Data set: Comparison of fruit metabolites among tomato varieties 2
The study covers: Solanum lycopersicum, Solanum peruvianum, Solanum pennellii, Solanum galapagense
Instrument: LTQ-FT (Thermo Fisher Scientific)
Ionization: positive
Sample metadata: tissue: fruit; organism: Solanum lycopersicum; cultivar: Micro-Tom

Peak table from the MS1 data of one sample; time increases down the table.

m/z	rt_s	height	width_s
843.458	311	4.3e3	6
415.199	313	1.6e4	20
415.450	313	1.4e4	8
1140.665	313	1.2e4	77
376.034	313	1.1e4	64
1361.294	313	8.7e3	16
1080.560	313	5.7e3	17
835.414	314	7.7e3	9
610.244	314	4.5e3	74
312.000	318	2.9e3	8
810.380	321	6.3e4	9
267.951	321	5.5e4	30
1219.577	321	9.5e3	17
818.396	321	9.3e3	45
821.915	321	8.4e3	41
378.046	321	4.2e3	11
376.041	327	5.4e4	9
811.389	327	1.3e4	19
821.414	329	9.2e3	53
553.600	330	2.5e4	38
359.748	330	7.5e3	28
309.988	330	5.2e3	28
539.617	332	1.0e4	17
843.463	332	5.6e3	14
1114.569	333	1.1e4	49
611.278	333	9.6e3	22
539.625	336	8.5e3	9
311.002	338	4.8e4	25
607.254	338	3.5e3	14
810.937	340	3.3e4	16
415.199	340	1.8e4	39
810.847	340	8.8e3	9
1123.638	340	7.6e3	9
1218.510	340	6.0e3	16
834.917	341	1.4e4	39
1218.581	341	1.4e4	44
1080.898	341	7.6e3	25
641.274	341	5.5e3	12
267.951	343	5.4e4	23
553.933	343	1.3e4	38
313.993	343	1.2e4	36
830.397	343	1.1e4	31
269.813	343	8.0e3	36
309.005	344	5.7e4	41
265.954	344	5.5e4	27
308.004	344	3.7e4	28
553.265	344	2.9e4	47
811.440	344	1.2e4	12
579.272	344	1.1e4	14
1140.664	344	1.0e4	39
539.616	344	8.0e3	24
269.810	344	7.1e3	11
359.742	344	6.1e3	17
570.316	349	4.1e3	19
1360.762	352	1.3e4	11
1119.738	352	1.2e4	49
1115.562	352	1.1e4	17
810.345	352	1.1e4	20
812.407	352	9.9e3	16
611.277	354	7.4e3	11
541.285	354	4.7e3	16
1361.787	355	7.5e3	19
610.243	355	5.0e3	41
311.002	357	4.3e4	14
1219.583	357	6.5e3	13
307.991	357	4.7e3	34
312.999	360	1.3e4	33
1217.510	360	5.8e3	30
810.939	361	2.4e4	8
313.993	361	1.0e4	13
1115.575	361	7.8e3	20
310.006	361	6.3e3	34
265.954	363	5.6e4	19
267.951	363	5.0e4	16
1218.565	363	1.8e4	8
611.278	363	8.7e3	9
818.899	363	6.4e3	30
311.002	365	4.9e4	6
235.174	365	3.9e3	17
547.939	365	3.8e3	9
610.311	368	2.5e4	10
284.080	373	5.3e4	12
487.159	373	3.9e4	12
391.144	373	3.2e4	9
626.197	373	3.0e4	10
464.138	373	2.9e4	9
385.171	373	2.6e4	9
679.217	373	1.9e4	7
806.261	373	1.5e4	10
667.230	375	6.4e4	13
302.091	375	4.1e4	7
376.034	375	2.5e4	10
355.120	375	2.3e4	10
377.041	376	3.7e4	7
378.032	376	3.4e4	17
325.123	376	3.3e4	12
361.134	376	3.2e4	17
384.150	376	2.9e4	10
543.133	376	2.6e4	8
327.114	376	2.0e4	9
